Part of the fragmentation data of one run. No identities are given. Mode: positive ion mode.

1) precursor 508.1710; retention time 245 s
m/z, Rel. Int.
325.1279, 3383
462.2447, 3657
463.1842, 7242
464.1686, 4671
465.2076, 5944
466.1897, 4468
475.2141, 3608
476.1857, 4306
477.2119, 3707
478.1858, 3393
479.1320, 4709
483.2075, 6201
483.2543, 5164
489.1877, 3870
489.2076, 4325
490.1598, 4397
490.2013, 4032
490.2338, 4616
490.2663, 4161
491.1765, 6905
491.2065, 7440
491.2448, 6585
492.1436, 4827
492.1948, 9999
493.2002, 8970

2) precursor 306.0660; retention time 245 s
m/z, Rel. Int.
238.0508, 5041
238.0832, 4641
261.1577, 4816
262.0963, 5110
263.1024, 6870
264.0681, 6721
264.1683, 4446
265.1111, 6312
266.0764, 8373
266.0942, 4271
266.1202, 9510
267.0833, 7515
267.1073, 5923
278.1096, 7488
278.1271, 5290
280.0974, 5297
280.1143, 4912
280.1331, 5866
281.1314, 8335
289.0890, 5034
289.1253, 7537
290.1165, 9999
291.0986, 7576
291.1153, 4477

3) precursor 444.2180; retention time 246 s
m/z, Rel. Int.
150.0788, 3373
167.1204, 2381
235.1829, 2060
312.1769, 5560
402.1321, 2868
404.1310, 9999
405.1397, 3069
415.1459, 2230
416.2216, 5436
417.2187, 3198
418.1738, 2349
425.1553, 2000
426.1460, 2796
426.2115, 2480
427.1639, 3537
427.1929, 2402
428.1498, 4704
429.1398, 4669

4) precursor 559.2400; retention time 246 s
m/z, Rel. Int.
317.1483, 1295
323.1431, 1253
387.1987, 1530
400.2833, 1132
446.1785, 1276
500.2263, 1650
514.1732, 1282
516.2449, 1336
528.2139, 1591
540.2412, 1629
540.2806, 1140
541.1959, 2555
541.2372, 1413
541.2690, 2233
542.1947, 1358
542.2226, 1690
542.2551, 1451
542.2924, 1150
543.1992, 3344
543.2428, 1158
544.2064, 2256
544.2693, 1390
559.2448, 9999

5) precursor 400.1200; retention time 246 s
m/z, Rel. Int.
342.1146, 949
356.1117, 938
357.1214, 909
357.1738, 1965
358.1318, 1029
358.1526, 1047
359.1277, 1074
360.1245, 972
361.1022, 926
363.1862, 909
381.1726, 1160
382.1403, 1783
382.1681, 1224
383.1283, 1331
383.1622, 1359
384.1030, 1045
384.1320, 938
384.1581, 1052
384.1825, 1362
385.1097, 923
385.1626, 1565
386.1394, 1244
400.1180, 9999

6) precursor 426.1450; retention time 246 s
m/z, Rel. Int.
124.0756, 671
292.1626, 980
294.1270, 825
315.1320, 9999
316.1291, 721
357.1432, 667
365.1073, 703
367.1391, 867
381.1855, 650
381.2136, 713
382.1454, 672
383.1928, 1110
384.1680, 667
385.1675, 893
386.1263, 667
387.1917, 790
397.1408, 658
407.1569, 1453
408.1835, 1694
409.1743, 1035
410.1464, 1769
410.1977, 874
411.1245, 1270

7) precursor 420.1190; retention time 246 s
m/z, Rel. Int.
336.1427, 5594
362.1494, 4549
363.2239, 4890
373.1297, 4359
374.1432, 6291
376.1190, 5472
376.1490, 4563
377.1417, 5828
378.1308, 4641
379.1278, 6062
381.2032, 8332
391.1350, 5204
391.2171, 6072
393.1866, 9127
402.1325, 9054
402.1588, 5492
403.1659, 9999
404.1595, 4488
404.1861, 7606
405.1449, 8103
405.1841, 5774

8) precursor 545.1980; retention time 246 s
m/z, Rel. Int.
246.1159, 2749
310.1429, 3308
354.1718, 2796
386.2711, 6177
484.1628, 4015
488.1769, 3213
499.1410, 2742
499.2096, 4841
500.2126, 2973
501.2284, 3446
502.1804, 3023
504.1752, 2611
504.2193, 2848
512.1821, 2547
514.2008, 2891
515.1838, 2552
518.2216, 2654
526.1868, 5561
527.2108, 9999
527.2470, 3503
528.1639, 4864
528.2020, 8179
529.1843, 6666
530.2075, 5095
530.2723, 5656

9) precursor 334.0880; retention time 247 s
m/z, Rel. Int.
202.0853, 335
232.0606, 2446
233.0636, 408
246.0792, 291
247.0838, 9999
248.0869, 1829
249.0830, 321
265.1129, 274
274.1079, 4660
275.1088, 884
277.0871, 279
291.1150, 318
293.0902, 429
294.1100, 609
302.1011, 2530
303.1061, 664
306.1124, 350
307.1276, 299
308.1358, 327
316.1357, 348
317.1526, 346
318.0781, 350
318.1125, 398
318.1434, 562
319.1118, 472
319.1579, 402
320.1008, 319
320.1328, 331

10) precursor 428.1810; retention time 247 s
m/z, Rel. Int.
218.0778, 974
292.1640, 703
315.1311, 9999
316.1290, 1205
316.1461, 659
322.1387, 543
359.2410, 738
368.1464, 756
384.2031, 802
385.1515, 534
386.1059, 525
386.1305, 537
387.1709, 804
389.1277, 539
409.1171, 872
409.2201, 526
410.1382, 719
410.1636, 761
412.1217, 902
412.1609, 1014
412.1880, 833
413.1060, 935
413.1540, 997
414.1398, 683

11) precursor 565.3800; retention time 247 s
m/z, Rel. Int.
81.0331, 2543
86.0945, 1440
152.1062, 5478
263.1756, 1138
264.1804, 1008
265.1918, 9999
266.1955, 2302
293.1845, 3417
374.3080, 1526
378.2744, 4006
405.1446, 1166
406.2695, 2778
506.1481, 967
519.2282, 1012
522.1989, 1200
523.1964, 1094
546.2232, 1426
547.2552, 1532
548.1853, 1808
548.2742, 1017
549.2070, 2897
549.2474, 1221
550.1578, 1085
550.1878, 1379
550.2349, 2054

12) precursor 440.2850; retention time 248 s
m/z, Rel. Int.
86.0981, 4419
292.1630, 9999
380.1493, 3980
399.1391, 5760
400.1438, 4851
401.1534, 5895
401.1883, 3839
411.1512, 3980
412.1888, 5339
413.1626, 4957
413.2129, 4472
414.1691, 4037
421.1714, 4812
422.1335, 5237
422.1519, 9581
422.1982, 6011
423.1286, 4610
423.1775, 4713
423.2144, 4069
424.1534, 4720
424.1743, 4702
425.1684, 3927

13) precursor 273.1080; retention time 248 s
m/z, Rel. Int.
190.9763, 414
202.0840, 693
212.0725, 385
218.1184, 336
230.0819, 663
231.0703, 379
231.1129, 341
232.1250, 386
233.0910, 402
244.1360, 477
245.0868, 384
246.1101, 387
248.1018, 356
254.0840, 564
255.0677, 411
255.1046, 552
255.1220, 386
256.0998, 940
257.0672, 369
257.1029, 852
258.1057, 521
258.1339, 936
259.1465, 593
273.1082, 9999

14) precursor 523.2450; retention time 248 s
m/z, Rel. Int.
376.1574, 3824
382.2201, 3643
390.1871, 4353
410.1602, 3762
442.1323, 3512
464.1952, 3594
478.2588, 4802
479.1810, 4592
479.2135, 5478
480.2159, 3847
480.2567, 4857
494.2170, 3489
496.2531, 6632
497.2468, 4034
504.2048, 5919
504.2572, 6664
505.1464, 4353
505.1813, 9999
505.2183, 6471
505.2504, 3838
506.1693, 7676
506.2199, 6090
506.2577, 7791
507.1730, 3926
507.2290, 4411
508.1719, 5257

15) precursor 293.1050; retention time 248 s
m/z, Rel. Int.
187.0871, 4228
220.0834, 4522
234.0997, 4595
249.0946, 8881
251.0981, 5167
251.1133, 4402
251.1346, 5305
252.0882, 5894
252.1070, 6663
253.0941, 8821
254.1192, 8533
264.1107, 4643
265.1195, 9131
265.1384, 5128
265.1563, 7768
266.0799, 4301
266.1172, 5808
268.1389, 4613
277.0690, 4211
277.0912, 4613
277.1121, 4249
278.1096, 9999
279.1112, 9285
281.0977, 6680
282.1034, 8873

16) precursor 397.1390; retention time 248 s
m/z, Rel. Int.
250.1055, 9999
265.0999, 4281
310.0985, 3884
352.1526, 4250
353.1609, 4840
353.1853, 5163
355.1332, 5254
358.1306, 4220
378.1360, 5177
379.1705, 7963
379.1989, 4572
380.1199, 6368
380.1516, 7231
380.1882, 4565
381.1301, 3904
382.1151, 5768
382.1509, 7022
382.1911, 5031

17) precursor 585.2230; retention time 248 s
m/z, Rel. Int.
202.1070, 1479
324.2177, 1862
325.2235, 418
331.1884, 575
371.2173, 9999
372.2172, 2746
373.2173, 306
397.2301, 369
416.2239, 306
538.2401, 337
541.2454, 303
555.2169, 409
556.2283, 321
557.2925, 316
566.1748, 377
566.2080, 456
566.2426, 509
566.2981, 310
567.1872, 425
567.2610, 357
568.2160, 608
568.2440, 487
569.2520, 329
570.1635, 409
570.1941, 411
570.2291, 525
570.2786, 662
585.2317, 4189

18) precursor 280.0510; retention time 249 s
m/z, Rel. Int.
167.1191, 1252
201.0463, 9999
202.0477, 1316
233.0932, 443
237.0934, 520
237.1287, 493
237.1986, 1615
238.0942, 439
240.0717, 458
242.0404, 496
253.0960, 496
255.1486, 1199
262.0842, 488
263.0800, 678
265.0927, 972

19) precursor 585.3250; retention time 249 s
m/z, Rel. Int.
123.1183, 804
159.0653, 256
162.0751, 261
202.1067, 2085
216.1254, 855
324.2170, 1748
325.2229, 251
331.1874, 538
332.1873, 272
371.2188, 9999
372.2206, 1637
373.2275, 455
397.2419, 345
416.2316, 270
453.2946, 248
528.1753, 264
529.2069, 273
538.3375, 291
566.1682, 247
567.2004, 351
567.2538, 447
568.1503, 342
568.2028, 419
568.2316, 247
569.1735, 276
569.2317, 359
570.1985, 472
570.2567, 470

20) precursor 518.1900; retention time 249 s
m/z, Rel. Int.
332.1421, 1389
382.1698, 1274
390.1477, 1306
418.1666, 1176
435.1537, 1193
436.1530, 1234
458.1785, 1827
461.1437, 1304
489.2135, 1195
491.2439, 1687
499.1845, 2403
499.2391, 1571
500.1476, 1510
500.1746, 2211
500.2186, 1629
501.1703, 1987
501.2013, 2042
501.2417, 1666
502.1899, 3647
503.1808, 2737
518.1852, 9999

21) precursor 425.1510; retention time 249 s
m/z, Rel. Int.
181.1018, 247
255.1462, 569
283.1442, 9848
284.1483, 1669
285.1477, 485
293.1868, 342
311.1391, 9999
312.1414, 2215
313.1475, 491
315.1346, 352
382.1123, 383
386.1513, 296
387.2093, 244
394.1291, 297
397.1848, 366
399.1463, 325
406.1638, 854
408.1418, 323
408.1794, 406
408.2175, 288
409.1328, 259
409.1577, 241
410.1080, 242
410.1485, 316

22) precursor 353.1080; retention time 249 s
m/z, Rel. Int.
204.1046, 3474
226.0550, 2995
242.1107, 3380
293.1226, 2981
296.1272, 5619
309.1224, 3985
310.0937, 3478
310.1517, 9999
311.0938, 4112
311.1229, 3173
311.1433, 3883
311.1645, 3826
312.1164, 3056
313.1162, 4281
325.1072, 3697
334.1450, 4060
335.1075, 6124
335.1353, 4664
336.1210, 9770
337.1049, 3666
337.1565, 6984
338.1007, 4854
338.1286, 4139
338.1761, 3248
338.2162, 4013

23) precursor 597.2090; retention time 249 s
m/z, Rel. Int.
558.1673, 944
559.1169, 878
565.2217, 1018
568.2703, 946
578.1554, 934
578.2307, 1257
578.2689, 958
578.3229, 1010
579.1750, 1179
579.2233, 1674
579.2460, 1513
579.2759, 1362
580.1707, 989
580.2014, 1805
580.2473, 1310
581.1555, 1030
581.1976, 1378
581.2289, 1265
581.2665, 1560
582.1591, 1111
582.2086, 2562
597.2112, 9999

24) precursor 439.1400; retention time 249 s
m/z, Rel. Int.
307.1698, 5262
342.1255, 4235
393.1474, 5816
394.1703, 6305
394.2387, 8802
395.1710, 4164
399.1450, 8207
400.1170, 4187
406.1483, 4836
411.1844, 4148
420.1703, 9999
421.1498, 5396
421.1982, 5726
422.1422, 8994
422.1782, 6347
422.2091, 8411
423.1339, 5534
423.1613, 4366
423.2014, 8936
424.1393, 3982
424.1754, 4455
424.2124, 6184

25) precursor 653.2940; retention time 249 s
m/z, Rel. Int.
362.1149, 2357
415.1697, 2483
473.1612, 2722
505.1915, 2490
539.2488, 3085
580.2326, 2957
608.2344, 2999
609.1850, 2650
609.2410, 2479
610.2071, 2418
610.2727, 3329
612.1801, 2643
634.2659, 4069
635.1652, 3207
635.2047, 4266
635.2791, 4009
635.3367, 4027
636.2147, 2804
636.2444, 2783
636.2792, 3353
636.3256, 3163
637.2481, 4976
637.2777, 2551
638.2289, 4772
653.2999, 9999

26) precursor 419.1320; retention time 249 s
m/z, Rel. Int.
124.0738, 8977
162.0906, 5463
338.1018, 4939
349.1054, 4596
374.1124, 4238
375.1594, 3965
376.1638, 5120
377.1469, 7749
379.1545, 4268
391.2125, 5949
392.2344, 5333
400.1512, 9999
400.2280, 4403
401.1294, 4052
402.1117, 4882
402.1426, 8505
402.1743, 5749
402.2091, 3709
403.1716, 5603
404.1428, 9042
404.1862, 5593

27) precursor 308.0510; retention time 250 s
m/z, Rel. Int.
250.1198, 5867
252.0998, 5271
264.0870, 7281
264.1051, 8824
264.1394, 4650
265.0844, 4291
265.1088, 7570
265.1378, 5958
266.0796, 4939
266.1179, 4731
267.1050, 9999
268.0978, 8956
279.0909, 5213
280.0785, 4761
280.1004, 8113
280.1292, 5018
281.1232, 7431
283.1397, 7112
290.0816, 6787
290.1243, 4780
291.1003, 7480
292.0980, 7938
293.0653, 6048
293.1111, 5979
294.1144, 8613

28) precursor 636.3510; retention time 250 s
m/z, Rel. Int.
189.1196, 102
293.1412, 108
337.1793, 94
349.1039, 102
443.2323, 94
477.2674, 116
499.2323, 103
523.2751, 1133
524.2781, 174
557.1825, 115
574.2605, 195
591.2203, 112
592.2808, 126
592.3375, 106
593.3259, 98
603.2709, 93
605.2512, 112
607.2059, 129
609.2290, 98
618.2460, 264
618.2852, 134
619.2319, 208
620.1680, 90
620.2533, 109
620.2832, 104
621.2163, 150
621.2562, 115
636.3546, 9999

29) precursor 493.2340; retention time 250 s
m/z, Rel. Int.
171.0415, 5551
201.0535, 4130
203.0658, 4382
277.1577, 3946
348.1329, 4794
374.1479, 9595
435.1685, 4177
450.1761, 3938
452.1586, 4642
455.1609, 4231
457.2386, 8268
458.2407, 3979
462.3171, 9999
467.2262, 4033
474.1520, 4728
474.2056, 6517
475.1440, 3950
475.1830, 6288
475.2444, 7736
475.2656, 4972
476.1772, 5962
476.2383, 4378
477.1748, 5000
477.2126, 6882
478.1616, 4138
478.1904, 6626

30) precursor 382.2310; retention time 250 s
m/z, Rel. Int.
271.0829, 2898
307.0952, 2400
324.1191, 2439
338.1305, 2884
339.1162, 2398
340.1211, 3713
341.1094, 2638
342.1248, 4502
343.1908, 9999
353.1535, 2475
354.1818, 3065
363.1320, 2543
363.1720, 3029
364.1218, 5185
364.1570, 3858
365.1526, 4586
366.1377, 5953
367.1737, 2934
367.2073, 4215
367.2300, 3112

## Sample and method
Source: Lecanicillium psalliotae
MS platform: Xevo TQ MS
Study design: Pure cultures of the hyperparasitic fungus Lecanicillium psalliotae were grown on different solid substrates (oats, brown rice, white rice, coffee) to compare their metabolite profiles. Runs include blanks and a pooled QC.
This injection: medium: coffee; strain: H35
Data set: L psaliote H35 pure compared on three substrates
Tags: Hyperparasite fungi
Accession: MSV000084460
